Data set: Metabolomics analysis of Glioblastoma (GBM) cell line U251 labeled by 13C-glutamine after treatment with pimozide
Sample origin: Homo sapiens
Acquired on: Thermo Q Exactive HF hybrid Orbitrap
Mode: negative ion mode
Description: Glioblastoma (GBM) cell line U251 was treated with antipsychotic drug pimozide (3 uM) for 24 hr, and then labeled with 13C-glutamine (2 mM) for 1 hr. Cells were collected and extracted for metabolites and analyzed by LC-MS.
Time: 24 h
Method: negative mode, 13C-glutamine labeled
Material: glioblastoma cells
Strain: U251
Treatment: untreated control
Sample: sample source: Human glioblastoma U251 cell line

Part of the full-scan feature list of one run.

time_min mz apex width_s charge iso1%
6.85 323.118 3.3e5 1 - -
6.85 212.065 3.1e5 1 - -
6.85 404.895 2.2e5 2 - -
6.85 307.123 2.1e5 1 - -
6.85 417.985 2.0e5 1 - -
6.85 338.867 1.8e5 1 - -
6.85 432.001 1.6e5 1 - -
6.85 352.881 1.6e5 1 - -
6.85 324.889 1.6e5 2 - -
6.85 282.010 1.9e5 1 - -
6.85 514.859 8.7e5 1 1 6
6.85 446.872 8.2e5 1 - -
6.85 378.885 6.8e5 1 - -
6.85 364.869 6.7e5 1 - -
6.85 432.856 5.8e5 1 - -
6.85 308.939 4.6e5 1 - -
6.85 460.889 4.1e5 1 - -
6.85 212.921 3.4e5 1 - -
6.85 156.991 3.2e5 1 - -
6.85 296.882 3.0e5 1 - -
6.85 392.901 2.9e5 1 - -
6.85 296.921 2.6e5 1 - -
6.85 390.942 2.4e5 1 - -
6.85 530.832 2.2e5 1 - -
6.85 310.898 2.0e5 1 - -
6.85 612.835 1.8e5 1 - -
6.86 376.927 1.3e6 1 - -
6.86 484.870 1.2e6 1 - -
6.86 526.916 8.2e5 1 1 7
6.86 528.875 6.8e5 1 - -
6.86 582.846 6.5e5 1 - -
6.86 596.861 5.9e5 1 - -
6.86 458.930 5.6e5 1 - -
6.86 500.844 4.7e5 1 - -
6.86 664.847 3.8e5 1 - -
6.86 650.831 3.5e5 1 - -
6.86 282.906 3.4e5 1 - -
6.86 610.878 3.1e5 1 - -
6.86 224.978 3.1e5 1 - -
6.86 678.865 2.3e5 1 - -
6.86 568.829 2.3e5 1 - -
6.86 198.945 2.0e5 1 - -
6.86 540.932 1.9e5 1 - -
6.86 378.925 1.8e5 1 - -
6.86 486.867 1.7e5 1 - -
6.86 448.870 1.7e5 1 - -
6.86 680.823 1.6e5 1 - -
6.86 210.962 1.5e6 1 - -
6.86 580.888 1.4e6 1 1 11
6.86 566.872 1.4e6 1 1 7
6.86 594.903 7.9e5 1 - -
6.86 648.874 7.8e5 1 - -
6.86 634.859 6.9e5 1 - -
6.86 552.856 5.7e5 1 - -
6.86 608.919 3.1e5 1 - -
6.86 732.838 2.5e5 1 - -
6.86 702.847 2.4e5 1 - -
6.86 676.908 2.3e5 1 - -
6.86 154.062 2.2e5 1 - -
6.86 620.844 2.2e5 1 - -
6.86 442.955 1.2e6 1 1 8
6.86 536.883 8.9e5 1 - -
6.86 374.968 8.5e5 1 1 7
6.86 662.891 5.9e5 1 - -
6.86 524.958 5.5e5 1 - -
6.86 716.862 4.1e5 1 - -
6.86 730.879 3.4e5 1 - -
6.86 456.971 2.8e5 1 - -
6.86 306.981 2.8e5 1 - -
6.86 798.867 2.4e5 0 - -
6.86 784.855 1.6e5 1 - -
6.86 674.949 1.5e5 1 - -
6.86 578.930 1.3e6 1 - -
6.86 632.902 1.3e6 1 1 16
6.86 646.918 1.0e6 1 1 10
6.86 618.886 1.0e6 1 1 8
6.86 700.890 5.6e5 1 - -
6.86 592.945 5.4e5 1 - -
6.86 660.933 4.7e5 1 - -
6.86 686.874 3.6e5 1 - -
6.86 604.870 3.4e5 1 - -
6.86 728.920 1.9e5 2 - -
6.86 714.905 4.5e5 1 - -
6.86 768.878 2.4e5 1 - -
6.86 782.892 2.0e5 1 - -
6.87 402.011 2.4e5 2 - -
6.87 388.922 2.1e5 5 - -
6.87 280.052 2.4e5 2 - -
6.88 334.024 4.8e5 4 - -
6.88 348.039 2.7e5 2 - -
6.88 416.027 2.0e5 2 - -
6.88 266.036 6.1e5 4 - -
6.91 156.028 6.1e5 4 - -
6.91 273.997 4.4e5 3 - -
6.91 409.972 4.8e5 3 - -
6.91 232.026 2.7e5 3 - -
6.91 491.975 2.0e5 1 - -
6.91 193.990 1.9e5 2 - -
6.91 327.969 8.6e5 3 - -
6.91 341.985 5.0e5 3 - -
6.91 395.956 4.3e5 3 - -
6.91 477.959 2.8e5 2 - -
6.91 423.988 2.2e5 1 - -
6.91 545.945 2.0e5 2 - -
6.91 259.982 9.4e5 3 - -
6.92 206.010 4.8e5 3 - -
6.92 164.038 2.8e5 1 - -
6.92 463.943 2.4e5 1 - -
6.92 265.047 2.1e5 1 - -
6.92 130.087 1.8e5 8 - -
6.92 472.003 8.7e5 3 - -
6.92 418.031 5.5e5 3 - -
6.92 74.025 3.1e5 2 - -
6.92 559.963 1.8e5 2 - -
6.93 390.000 1.5e6 3 - -
6.93 457.987 5.9e5 3 - -
6.93 486.018 5.9e5 3 - -
6.93 539.989 5.1e5 3 - -
6.93 259.091 4.6e5 2 - -
6.93 607.976 2.9e5 2 - -
6.93 176.009 2.1e5 1 - -
6.93 405.019 1.7e5 2 - -
6.93 327.078 1.7e5 1 - -
6.94 525.974 2.9e5 2 - -
6.94 636.010 2.0e5 1 - -
6.94 404.016 1.5e6 3 - -
6.94 554.006 4.1e5 3 - -
6.94 350.044 3.6e5 3 - -
6.94 689.982 2.2e5 3 - -
6.94 323.016 2.2e5 3 - -
6.94 568.022 2.0e5 3 - -
6.94 593.961 1.9e5 1 - -
6.94 500.034 1.6e5 1 - -
6.94 621.993 2.7e5 3 - -
6.94 255.029 2.6e5 3 - -
6.94 282.056 2.0e5 3 - -
6.95 718.910 1.9e5 3 - -
6.95 656.885 2.0e5 3 - -
6.96 302.101 4.0e5 2 - -
6.96 317.951 1.3e6 20 - -
6.96 370.088 2.3e5 2 - -
6.98 564.960 1.7e5 5 - -
6.98 115.003 3.2e5 1 - -
6.98 848.922 2.2e5 2 - -
6.98 182.991 2.9e5 1 - -
6.98 521.913 2.2e5 1 - -
7.00 127.051 1.9e5 3 - -
7.00 176.000 5.0e5 3 - -
7.00 459.120 2.2e5 2 - -
7.01 490.015 1.0e6 4 - -
7.01 450.058 9.6e5 3 - -
7.01 382.071 6.9e5 3 - -
7.01 532.061 4.1e5 2 - -
7.01 600.049 3.7e5 3 - -
7.01 625.990 2.7e5 2 - -
7.01 285.049 2.3e5 3 - -
7.01 132.068 1.0e6 3 - -
7.01 217.062 6.7e5 3 - -
7.01 355.044 2.2e5 2 - -
7.01 108.012 3.2e5 3 - -
7.01 145.062 1.3e6 3 - -
7.01 181.976 8.7e5 21 - -
7.01 133.052 6.4e5 4 - -
7.01 281.036 4.1e5 3 - -
7.01 323.146 3.8e5 2 - -
7.01 349.023 2.9e5 2 - -
7.01 295.052 2.2e5 2 - -
7.02 213.049 1.2e6 3 1 7
7.02 250.964 6.2e5 21 - -
7.02 314.084 4.0e5 2 - -
7.02 391.134 3.2e5 2 - -
7.02 195.051 3.0e5 2 - -
7.02 707.993 3.0e5 2 - -
7.02 353.038 2.4e5 1 - -
7.02 151.075 2.3e5 2 - -
7.02 518.046 1.1e6 3 - -
7.02 640.006 5.6e5 3 - -
7.02 736.024 2.7e5 2 - -
7.02 220.070 2.4e5 2 - -
7.02 149.075 7.6e5 3 - -
7.02 219.070 2.6e5 1 - -
7.03 572.018 1.0e6 3 - -
7.03 586.034 8.2e5 3 - -
7.03 670.900 6.9e5 12 - -
7.03 654.021 5.7e5 3 - -
7.03 558.002 5.1e5 3 - -
7.03 722.008 4.0e5 3 - -
7.03 668.037 3.5e5 3 - -
7.03 789.996 2.1e5 3 - -
7.03 399.954 1.3e6 19 - -
7.03 467.941 9.3e5 17 - -
7.03 277.995 7.9e5 21 - -
7.03 332.967 7.3e5 21 - -
7.03 685.918 2.3e5 1 - -
7.04 523.000 3.8e5 12 - -
7.05 738.887 2.8e5 4 - -
7.05 848.924 2.6e5 5 - -
7.05 658.975 7.0e5 12 - -
7.05 766.920 6.7e5 7 - -
7.05 373.010 6.4e5 15 - -
